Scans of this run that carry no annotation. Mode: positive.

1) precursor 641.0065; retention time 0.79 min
strong (>30%): 281.2212 320.9446 361.2477 378.2225 394.9398 437.9802 490.6888 495.7716 501.9653 539.9981 556.1608 588.4530 600.0059 602.0259 604.9327 617.9530 626.7971 629.8163

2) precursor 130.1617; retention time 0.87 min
strong (>30%): 130.1587
medium (5-30%): 84.9605 88.9517

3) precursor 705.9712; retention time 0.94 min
strong (>30%): 644.0056
medium (5-30%): 86.0955 278.0334 317.7889 435.9781 489.9510 509.6597 529.9765 565.8855 579.3931 582.0211 599.7916 602.0155 604.1043 642.8688 660.1738 698.1319 705.9724

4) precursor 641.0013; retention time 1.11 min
strong (>30%): 392.7133 537.9964 602.0212
medium (5-30%): 138.0546 307.9540 331.2178 331.9637 334.7395 346.9489 424.7556 435.9684 476.1840 527.1454 562.2401 592.7039 617.9951 623.0218 637.3201

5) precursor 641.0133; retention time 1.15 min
strong (>30%): 320.8180 453.2398 455.9883 519.9700 599.8191 601.9878 602.0284 637.9856 641.0055
medium (5-30%): 426.7803 453.9852 485.8677 534.7847 537.0128 542.0010 551.0234 608.9406 617.0401

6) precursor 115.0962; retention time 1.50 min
strong (>30%): 96.0818 115.0935
medium (5-30%): 75.0243 93.0394 103.9521 108.9569

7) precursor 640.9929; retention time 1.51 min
strong (>30%): 246.9122 321.0476 378.7742 406.3789 420.8019 487.1927 508.9792 531.9351 542.0009 558.0290 562.0209 562.9979 577.2073 578.8465 602.0251 606.6384 613.0109 617.9708

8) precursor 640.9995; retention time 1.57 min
strong (>30%): 166.0149 247.9341 266.9471 334.8515 351.9592 396.0284 426.0251 470.9010 532.9291 593.2925 601.7673 602.0181 604.0375 637.9755

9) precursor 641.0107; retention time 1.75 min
strong (>30%): 526.5585 568.6269 601.9382 602.0275
medium (5-30%): 125.9915 245.9345 306.8777 312.8459 359.9760 435.9807 459.8460 465.9322 486.8781 493.2492 506.9061 542.2483 568.7433 599.1671

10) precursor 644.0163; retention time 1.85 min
strong (>30%): 644.0120
medium (5-30%): 641.0044
weak (<5%): 221.9387 309.9445 323.0977 352.9547 367.2747 373.9637 391.9243 426.1476 445.0089 492.9874 496.8220 529.0908 533.8608 563.0235 639.9470 641.4852

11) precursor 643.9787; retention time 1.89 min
strong (>30%): 123.9970 161.0583 266.9419 314.9458 429.0381 439.3460 459.8814 479.9857 501.7862 520.0193 540.0167 563.0230 602.0240 609.1531 619.9706 641.0128
medium (5-30%): 417.8147 490.9996

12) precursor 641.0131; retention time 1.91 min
strong (>30%): 602.0287 641.0082
medium (5-30%): 229.9831 314.9473 383.2448 393.9706 395.9665 403.8303 461.7330 462.3514 465.1884 489.9270 501.9963 508.8374 516.6190 521.9634 558.0212 617.9755

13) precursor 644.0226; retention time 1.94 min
strong (>30%): 641.0058
medium (5-30%): 125.9903 216.9289 269.9071 322.8706 336.9445 373.9638 374.8989 426.7487 463.9879 479.9937 509.0433 554.9700 562.0194 581.9893 622.0240 641.5239 641.9233

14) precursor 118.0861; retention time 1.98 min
strong (>30%): 118.0843
medium (5-30%): 75.0647 76.9364 100.0757

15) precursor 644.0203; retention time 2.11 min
strong (>30%): 228.9196 256.9540 322.3906 386.0082 393.9694 477.9621 503.7516 528.7227 546.1027 558.9033 602.0205 603.0083 605.0338 605.2441 605.7852 609.5514 615.9708 641.0175

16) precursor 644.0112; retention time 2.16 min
strong (>30%): 644.0078
medium (5-30%): 246.9906 247.9202 297.0535 300.9836 334.8552 373.9748 400.9328 402.9576 421.7699 539.9988 602.0186 637.9875 640.9820
weak (<5%): 451.1547 582.0127 606.2709 607.1589

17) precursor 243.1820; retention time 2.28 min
strong (>30%): 243.1848
medium (5-30%): 99.0408 102.0930 103.0980 113.0374 113.0561 128.1066 129.1129 163.1814 189.1602 193.1374 202.1130 220.8913
weak (<5%): 159.9683 198.0045 214.9255

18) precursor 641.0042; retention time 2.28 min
strong (>30%): 133.9810 183.9569 198.9196 287.9532 332.2215 422.9741 431.9217 444.9587 455.1499 456.0115 479.9211 480.0155 518.9084 537.0688 555.6942 602.0160 603.0137 613.6033

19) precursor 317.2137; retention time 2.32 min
strong (>30%): 102.0916
medium (5-30%): 81.0659 86.0981 133.0761 172.1136 173.1193 189.0835 211.0461 218.9825 224.0926 225.0262 239.0810 242.9705 260.1585 270.9305 285.1741 294.9684 312.8744

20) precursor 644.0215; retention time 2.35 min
strong (>30%): 229.9292 603.0395 641.0017 641.5369
medium (5-30%): 297.0769 371.9653 375.9592 388.9174 393.9591 400.8811 409.2553 412.9580 502.1920 542.7703 582.0228 597.9548 602.0270 619.8392

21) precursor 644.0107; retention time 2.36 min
strong (>30%): 641.0016 644.0117
medium (5-30%): 131.9540 459.2637 495.0852 495.9987 545.1645 585.0630 589.8582 602.0291 642.0057
weak (<5%): 291.1158 325.0213 366.8761 467.1210 582.0012 603.0213 641.2398

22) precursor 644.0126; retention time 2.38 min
strong (>30%): 641.0031 644.0146
medium (5-30%): 269.9392 518.0001 562.2120 602.0233 603.0255 636.5720 641.5206
weak (<5%): 199.8547 248.9775 272.9232 288.9112 307.2122 367.0159 522.5729 577.9575 602.3762

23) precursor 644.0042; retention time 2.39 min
strong (>30%): 644.0114
medium (5-30%): 151.9791 163.0042 227.9259 334.9341 360.9240 395.8229 400.9665 476.7219 503.9383 582.0502 582.7966 600.0611 602.0285 603.0087 638.0052 641.0183 641.4792

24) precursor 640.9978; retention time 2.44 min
strong (>30%): 134.0195 155.0322 240.8327 248.9820 269.0836 270.8503 274.9363 429.8874 450.1572 487.1514 487.4835 504.3233 542.0075 562.0141 566.9102 574.7744 602.0155 640.9988

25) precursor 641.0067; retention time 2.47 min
strong (>30%): 132.0568 193.0762 231.9909 268.9260 285.1483 313.2031 353.9653 354.9372 518.0174 562.0092 602.0482 602.2324 641.0026
medium (5-30%): 334.9496 344.0490 442.1404 542.0099 622.0321

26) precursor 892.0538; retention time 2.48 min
strong (>30%): 271.0309 622.0317
medium (5-30%): 156.0100 623.0334
weak (<5%): 272.0281 273.0352 293.0150 309.9463 314.9993 331.9510 333.9494 371.9725 413.9775 415.9825 475.9924 493.9942 540.0065 624.0444

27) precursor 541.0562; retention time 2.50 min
strong (>30%): 156.0108 271.0323
medium (5-30%): 272.0354
weak (<5%): 116.0264 157.0112 158.0081 273.0299

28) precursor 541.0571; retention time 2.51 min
strong (>30%): 156.0114 271.0325
medium (5-30%): 272.0344 273.0301
weak (<5%): 157.0127

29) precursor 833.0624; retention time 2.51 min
strong (>30%): 293.0125
medium (5-30%): 294.0146 295.0095 563.0402
weak (<5%): 311.0223 564.0535 661.9148 727.0343

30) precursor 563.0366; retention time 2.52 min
strong (>30%): 293.0145 295.0079
medium (5-30%): 271.0300 272.0016 294.0115 311.0310 363.0064 372.0798
weak (<5%): 100.1116 281.0376 290.0171 291.1573 292.9580 295.1493 349.0276 370.8776 416.9449 478.4533

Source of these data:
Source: Homo sapiens
Acquired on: maXis
Preparation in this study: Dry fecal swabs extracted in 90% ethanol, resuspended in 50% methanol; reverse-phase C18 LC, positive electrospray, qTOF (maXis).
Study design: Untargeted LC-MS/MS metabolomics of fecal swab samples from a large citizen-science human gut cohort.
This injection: extract: 90% ethanol, resuspended in 50% methanol; material: feces
Title: AmericanGut3K dataset
Tags: Fecal
Accession: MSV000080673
